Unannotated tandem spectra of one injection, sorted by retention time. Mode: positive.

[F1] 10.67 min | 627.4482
#mass/charge|rel. int.
117.092|0.074
186.127|0.083
233.176|0.065
389.253|0.094
438.293|0.078
447.299|0.160
467.312|0.078
496.334|0.070
505.336|0.144
542.015|0.073
563.379|0.142
621.424|0.112
624.038|1.000
625.040|0.233

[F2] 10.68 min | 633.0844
#mass/charge|rel. int.
174.074|0.155
175.073|0.116
203.095|0.184
209.034|0.111
232.115|0.135
247.049|0.125
249.062|0.112
447.293|0.109
539.273|0.109
621.415|0.147
629.097|0.176
629.433|0.807
629.766|1.000
630.101|0.417

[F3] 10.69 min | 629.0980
#mass/charge|rel. int.
117.094|0.049
175.135|0.041
380.249|0.033
389.253|0.078
409.269|0.045
409.769|0.031
438.289|0.042
447.292|0.071
467.311|0.054
496.334|0.030
505.338|0.058
563.380|0.055
621.422|0.052
629.098|1.000

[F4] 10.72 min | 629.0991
#mass/charge|rel. int.
117.092|0.055
175.134|0.033
351.227|0.029
389.254|0.066
409.268|0.035
438.292|0.042
447.296|0.059
467.310|0.040
496.337|0.028
505.338|0.051
525.353|0.031
563.381|0.063
621.419|0.076
629.098|1.000

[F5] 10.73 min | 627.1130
#mass/charge|rel. int.
117.092|0.113
380.249|0.110
389.253|0.169
409.269|0.108
438.292|0.144
447.293|0.186
467.312|0.113
496.336|0.100
505.340|0.165
563.379|0.190
621.422|0.190
623.033|0.112
624.037|1.000
625.037|0.141

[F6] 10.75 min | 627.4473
#mass/charge|rel. int.
117.093|0.219
232.117|0.111
380.249|0.143
389.253|0.203
409.268|0.221
438.291|0.142
447.294|0.318
467.313|0.136
496.334|0.113
505.339|0.260
563.378|0.181
621.422|0.197
624.036|1.000
625.040|0.150

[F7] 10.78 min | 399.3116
#mass/charge|rel. int.
115.966|0.101
116.974|0.059
133.976|0.097
149.991|0.034
396.426|0.047
397.291|0.061
399.310|1.000

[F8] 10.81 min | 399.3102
#mass/charge|rel. int.
115.965|0.136
116.972|0.074
117.961|0.055
118.972|0.052
131.976|0.038
133.973|0.062
149.988|0.068
163.075|0.029
396.424|0.067
397.295|0.054
397.432|0.030
399.308|1.000

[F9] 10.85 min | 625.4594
#mass/charge|rel. int.
331.955|0.014
393.971|0.020
413.979|0.014
415.973|0.015
455.989|0.018
475.995|0.024
477.991|0.038
540.008|0.108
541.012|0.019
558.020|0.036
622.032|1.000
623.034|0.238

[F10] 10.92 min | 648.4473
#mass/charge|rel. int.
117.092|0.045
337.107|0.245
338.111|0.043
351.227|0.041
380.250|0.035
389.253|0.074
409.268|0.069
438.289|0.073
447.296|0.076
467.310|0.044
505.338|0.055
563.378|0.060
621.424|0.060
648.446|1.000

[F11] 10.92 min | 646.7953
#mass/charge|rel. int.
117.093|0.390
175.133|0.276
337.105|1.000
351.227|0.225
380.246|0.295
389.253|0.452
409.273|0.345
438.290|0.514
447.294|0.613
467.311|0.296
496.330|0.286
505.337|0.560
563.378|0.565
621.425|0.543

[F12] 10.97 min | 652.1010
#mass/charge|rel. int.
174.072|0.036
203.092|0.031
249.064|0.032
337.107|0.357
338.108|0.078
365.147|0.038
447.292|0.047
621.416|0.032
648.104|0.057
648.446|0.770
648.781|1.000
649.114|0.599
649.446|0.163
649.789|0.055

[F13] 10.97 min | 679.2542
#mass/charge|rel. int.
337.107|0.487
338.109|0.121
339.114|0.025
365.137|1.000
366.138|0.200
367.142|0.023

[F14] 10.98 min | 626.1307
#mass/charge|rel. int.
393.971|0.018
394.973|0.014
456.991|0.020
475.999|0.013
476.998|0.018
477.989|0.020
478.993|0.029
540.007|0.031
541.012|0.078
542.014|0.017
559.020|0.037
622.031|0.123
623.035|1.000
624.037|0.211

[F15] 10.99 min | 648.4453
#mass/charge|rel. int.
117.093|0.051
175.133|0.026
337.108|0.109
380.248|0.037
389.252|0.064
409.268|0.035
438.291|0.038
447.295|0.075
467.310|0.041
496.335|0.045
505.337|0.071
563.381|0.072
621.422|0.063
648.447|1.000

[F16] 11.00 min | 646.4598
#mass/charge|rel. int.
117.092|0.559
175.133|0.517
186.127|0.450
337.107|0.462
380.249|0.614
389.251|0.898
409.270|0.515
438.289|0.502
447.296|0.909
467.311|0.550
496.333|0.540
505.339|1.000
563.376|0.616
621.424|0.875

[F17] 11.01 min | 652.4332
#mass/charge|rel. int.
174.075|0.114
249.065|0.075
307.108|0.073
337.106|1.000
338.109|0.148
365.145|0.091
447.295|0.089
563.381|0.072
648.449|0.147
648.781|0.892
649.115|0.992
649.452|0.426
649.779|0.154
650.118|0.063

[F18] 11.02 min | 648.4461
#mass/charge|rel. int.
117.092|0.048
175.135|0.034
337.107|0.120
351.226|0.034
380.246|0.034
389.253|0.072
409.270|0.054
438.292|0.058
447.295|0.076
467.312|0.045
505.337|0.061
563.378|0.062
621.420|0.062
648.447|1.000

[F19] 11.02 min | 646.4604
#mass/charge|rel. int.
117.093|0.571
233.177|0.328
337.106|0.397
380.247|0.568
389.253|0.768
409.269|0.389
438.289|0.502
438.795|0.400
447.295|1.000
467.312|0.558
496.334|0.381
505.339|0.676
563.380|0.616
621.420|0.762

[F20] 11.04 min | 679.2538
#mass/charge|rel. int.
243.102|0.027
337.106|0.534
338.110|0.151
365.137|1.000
366.143|0.204

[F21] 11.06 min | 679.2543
#mass/charge|rel. int.
337.108|0.681
338.110|0.100
365.041|0.030
365.138|1.000
366.142|0.262

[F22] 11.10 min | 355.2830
#mass/charge|rel. int.
149.060|0.055
353.222|0.066
355.283|1.000

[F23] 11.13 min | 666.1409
#mass/charge|rel. int.
115.075|0.512
117.092|0.852
157.105|0.545
175.134|0.478
389.253|0.902
409.267|0.721
447.294|1.000
467.306|0.549
525.860|0.478
563.378|0.801
583.402|0.475
621.416|0.653
663.478|0.542
664.466|0.501

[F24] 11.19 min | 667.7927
#mass/charge|rel. int.
351.224|0.037
380.248|0.032
389.251|0.051
409.267|0.063
409.770|0.036
438.292|0.054
447.293|0.087
467.810|0.038
496.333|0.033
505.336|0.066
563.380|0.071
621.422|0.054
622.425|0.035
667.795|1.000

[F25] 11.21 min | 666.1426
#mass/charge|rel. int.
186.126|0.491
351.227|0.540
380.247|0.625
389.254|0.795
409.267|0.528
438.292|0.824
438.790|0.577
447.293|1.000
467.310|0.672
467.814|0.485
505.336|0.835
525.352|0.533
563.378|0.872
621.422|0.771

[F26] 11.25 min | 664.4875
#mass/charge|rel. int.
117.093|0.526
175.134|0.430
380.250|0.514
389.253|0.745
409.270|0.591
409.773|0.392
438.291|0.829
438.794|0.417
447.292|1.000
467.311|0.599
496.329|0.453
505.337|0.656
563.378|0.594
621.426|0.755

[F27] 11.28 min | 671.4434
#mass/charge|rel. int.
174.072|0.036
232.116|0.020
249.066|0.022
261.137|0.020
307.106|0.026
365.148|0.026
621.431|0.029
667.454|0.081
667.793|0.848
668.127|1.000
668.463|0.639
668.798|0.254
669.131|0.057
669.476|0.021

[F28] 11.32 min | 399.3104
#mass/charge|rel. int.
115.966|0.157
116.973|0.046
133.976|0.043
135.971|0.034
147.118|0.051
352.676|0.074
397.298|0.050
399.310|1.000

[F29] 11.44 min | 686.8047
#mass/charge|rel. int.
117.092|0.055
175.136|0.047
380.249|0.062
389.256|0.069
409.270|0.064
447.294|0.087
467.304|0.050
496.331|0.053
505.342|0.084
563.378|0.086
621.423|0.068
679.467|0.076
680.470|0.050
686.807|1.000

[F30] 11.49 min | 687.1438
#mass/charge|rel. int.
117.091|0.038
313.199|0.036
389.251|0.062
409.269|0.042
409.772|0.032
438.292|0.060
447.295|0.062
467.309|0.054
496.330|0.038
505.334|0.057
563.378|0.053
621.423|0.043
679.465|0.067
687.142|1.000

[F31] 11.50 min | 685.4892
#mass/charge|rel. int.
117.091|0.728
175.135|0.488
380.247|0.599
389.253|0.859
409.270|0.681
409.771|0.544
438.290|0.436
447.294|1.000
467.311|0.533
496.831|0.422
505.337|0.956
563.379|0.667
621.420|0.880
679.461|0.817

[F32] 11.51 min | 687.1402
#mass/charge|rel. int.
117.091|0.041
186.125|0.052
389.252|0.057
409.267|0.059
438.292|0.061
447.292|0.054
467.311|0.073
467.812|0.035
496.334|0.058
505.338|0.083
563.379|0.056
621.418|0.064
679.460|0.049
687.141|1.000

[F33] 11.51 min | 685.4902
#mass/charge|rel. int.
117.092|0.836
175.135|0.519
186.126|0.468
380.248|0.722
389.251|0.761
409.267|0.887
438.290|0.884
447.293|0.984
467.307|0.767
496.332|0.475
505.333|1.000
563.376|0.854
621.419|0.764
679.460|0.949

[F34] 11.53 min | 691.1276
#mass/charge|rel. int.
174.072|0.046
203.095|0.030
249.064|0.031
365.146|0.041
389.253|0.033
597.315|0.047
679.471|0.043
686.799|0.038
687.143|0.161
687.474|1.000
687.809|0.816
688.143|0.355
688.480|0.102
688.821|0.035

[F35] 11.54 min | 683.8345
#mass/charge|rel. int.
117.093|0.552
365.138|0.448
380.248|0.707
389.251|0.735
409.267|0.532
438.288|0.856
447.296|1.000
467.308|0.523
467.816|0.565
496.331|0.717
505.338|0.863
563.375|0.585
621.422|0.713
679.460|0.525

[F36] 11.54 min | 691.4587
#mass/charge|rel. int.
174.076|0.120
247.052|0.080
261.136|0.103
307.107|0.068
309.279|0.060
365.151|0.069
564.383|0.056
621.422|0.058
679.459|0.112
687.482|0.184
687.806|1.000
688.143|0.818
688.473|0.365
688.807|0.096

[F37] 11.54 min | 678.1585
#mass/charge|rel. int.
117.093|0.072
186.125|0.071
313.200|0.089
337.104|0.469
338.107|0.074
365.137|1.000
366.143|0.163
380.251|0.081
409.269|0.082
438.292|0.105
447.297|0.127
467.814|0.053
496.331|0.057
525.356|0.056

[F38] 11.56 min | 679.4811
#mass/charge|rel. int.
117.093|0.125
337.105|0.448
338.109|0.114
365.136|1.000
366.141|0.231
389.252|0.205
409.269|0.120
438.292|0.119
447.295|0.142
467.315|0.093
496.331|0.107
505.335|0.188
525.355|0.104
563.378|0.080

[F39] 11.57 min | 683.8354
#mass/charge|rel. int.
117.093|0.652
380.246|0.885
389.253|0.683
409.270|1.000
409.766|0.435
438.289|0.709
447.295|0.759
467.312|0.695
496.332|0.727
505.337|0.962
563.379|0.655
621.421|0.562
679.464|0.604
680.465|0.445

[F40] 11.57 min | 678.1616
#mass/charge|rel. int.
117.091|0.101
337.105|0.671
338.112|0.125
351.227|0.086
365.137|1.000
366.141|0.281
389.251|0.110
409.265|0.132
438.294|0.104
447.293|0.148
467.308|0.098
467.812|0.083
496.333|0.134
621.420|0.079

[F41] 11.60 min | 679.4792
#mass/charge|rel. int.
117.092|0.127
175.133|0.100
337.107|0.498
338.109|0.135
365.136|1.000
366.142|0.305
389.252|0.142
438.291|0.145
447.293|0.202
467.313|0.129
496.330|0.129
505.336|0.152
563.376|0.096
621.418|0.112

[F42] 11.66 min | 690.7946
#mass/charge|rel. int.
174.072|0.019
247.051|0.021
365.150|0.022
423.193|0.018
543.396|0.025
686.804|0.097
687.046|0.026
687.140|1.000
687.354|0.019
687.474|0.981
687.660|0.020
687.809|0.589
688.145|0.239
688.480|0.079

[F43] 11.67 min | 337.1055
#mass/charge|rel. int.
335.149|0.063
335.182|0.188
337.104|1.000

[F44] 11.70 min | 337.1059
#mass/charge|rel. int.
115.966|0.072
335.184|0.339
337.105|1.000

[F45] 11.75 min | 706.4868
#mass/charge|rel. int.
115.078|0.054
117.091|0.061
175.134|0.046
331.204|0.055
365.138|0.564
366.139|0.142
389.248|0.047
429.283|0.046
438.293|0.049
447.294|0.068
467.312|0.050
496.332|0.047
621.424|0.056
706.488|1.000

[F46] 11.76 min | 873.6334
#mass/charge|rel. int.
247.244|0.063
265.255|0.139
283.263|0.094
309.278|0.410
310.284|0.057
571.377|0.043
582.372|0.086
582.873|0.053
724.503|0.055
833.473|0.137
834.476|0.046
873.633|1.000

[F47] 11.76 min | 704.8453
#mass/charge|rel. int.
117.092|0.189
186.124|0.059
309.285|0.105
351.230|0.099
365.136|1.000
366.145|0.223
438.294|0.060
438.786|0.085
447.295|0.193
467.312|0.146
525.349|0.103
563.375|0.084
621.424|0.136
679.469|0.109

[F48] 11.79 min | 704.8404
#mass/charge|rel. int.
117.092|0.168
331.212|0.123
365.136|1.000
389.250|0.137
409.268|0.202
438.292|0.137
447.297|0.195
467.313|0.150
467.814|0.194
496.327|0.151
505.337|0.264
525.357|0.131
621.415|0.171
679.474|0.156

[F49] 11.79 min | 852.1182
#mass/charge|rel. int.
265.252|0.136
266.257|0.040
283.264|0.091
309.278|0.323
310.285|0.063
323.259|0.068
560.359|0.091
560.854|0.067
561.366|0.035
701.490|0.084
701.989|0.062
789.449|0.148
790.456|0.044
852.123|1.000

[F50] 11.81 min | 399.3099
#mass/charge|rel. int.
115.965|0.106
116.975|0.045
117.960|0.036
133.973|0.064
397.290|0.028
399.310|1.000

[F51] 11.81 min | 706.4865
#mass/charge|rel. int.
186.126|0.042
365.138|0.278
366.141|0.060
389.254|0.041
409.264|0.064
438.290|0.068
447.291|0.050
467.312|0.066
496.336|0.049
505.333|0.040
563.381|0.043
621.416|0.037
679.465|0.061
706.489|1.000

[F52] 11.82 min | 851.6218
#mass/charge|rel. int.
247.245|0.110
265.251|0.200
266.255|0.066
283.261|0.055
309.279|0.435
310.283|0.171
323.251|0.066
560.357|0.176
701.478|0.150
702.493|0.063
789.441|0.240
790.442|0.105
851.622|1.000

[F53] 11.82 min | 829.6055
#mass/charge|rel. int.
213.187|0.053
247.247|0.049
265.256|0.231
283.264|0.174
309.278|0.295
323.260|0.054
538.344|0.122
538.860|0.054
679.475|0.115
679.979|0.096
745.422|0.209
789.447|0.050
829.605|1.000

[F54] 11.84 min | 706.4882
#mass/charge|rel. int.
117.092|0.041
365.138|0.162
380.250|0.037
389.254|0.043
409.267|0.047
438.288|0.037
447.292|0.043
467.309|0.050
496.331|0.050
505.341|0.042
563.380|0.061
621.421|0.036
679.465|0.056
706.489|1.000

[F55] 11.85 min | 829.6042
#mass/charge|rel. int.
163.149|0.053
265.253|0.142
283.263|0.062
309.282|0.251
310.283|0.085
323.252|0.056
538.347|0.092
538.849|0.057
605.519|0.047
679.465|0.087
679.982|0.074
745.416|0.163
746.426|0.081
829.605|1.000

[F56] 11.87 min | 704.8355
#mass/charge|rel. int.
117.092|0.236
365.137|1.000
380.249|0.196
389.253|0.307
409.267|0.244
438.287|0.268
447.293|0.285
467.310|0.255
496.333|0.242
496.833|0.180
505.337|0.258
563.378|0.273
621.422|0.292
679.463|0.244

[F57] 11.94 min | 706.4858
#mass/charge|rel. int.
117.093|0.044
365.137|0.141
366.138|0.033
380.248|0.035
409.268|0.041
438.290|0.047
447.295|0.042
467.312|0.049
496.331|0.043
505.336|0.032
563.374|0.032
621.421|0.042
679.461|0.050
706.487|1.000

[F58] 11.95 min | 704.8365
#mass/charge|rel. int.
117.092|0.254
175.134|0.214
365.137|1.000
389.254|0.270
409.266|0.378
438.290|0.365
447.293|0.343
467.314|0.333
467.813|0.239
496.331|0.444
525.353|0.249
563.375|0.260
621.418|0.376
679.462|0.380

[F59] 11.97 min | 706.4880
#mass/charge|rel. int.
117.093|0.032
365.139|0.184
366.138|0.030
380.249|0.039
389.252|0.031
409.268|0.044
438.289|0.051
447.292|0.065
467.312|0.052
496.334|0.036
505.333|0.035
621.419|0.036
679.465|0.050
706.488|1.000

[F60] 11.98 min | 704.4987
#mass/charge|rel. int.
365.136|1.000
380.247|0.216
389.255|0.235
409.266|0.541
438.290|0.401
447.296|0.372
467.310|0.389
467.813|0.256
496.330|0.285
505.332|0.389
525.354|0.221
563.380|0.250
621.421|0.232
679.456|0.319

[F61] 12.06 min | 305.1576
#mass/charge|rel. int.
191.891|0.055
253.906|0.074
303.148|0.089
305.157|1.000

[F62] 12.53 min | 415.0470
#mass/charge|rel. int.
105.033|0.337
106.036|0.069
149.061|1.000
150.064|0.090
150.985|0.097
194.975|0.040
195.012|0.039
212.985|0.080
230.995|0.043
238.999|0.165
265.013|0.043
283.027|0.265

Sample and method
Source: Homo sapiens
Acquired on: maXis
Preparation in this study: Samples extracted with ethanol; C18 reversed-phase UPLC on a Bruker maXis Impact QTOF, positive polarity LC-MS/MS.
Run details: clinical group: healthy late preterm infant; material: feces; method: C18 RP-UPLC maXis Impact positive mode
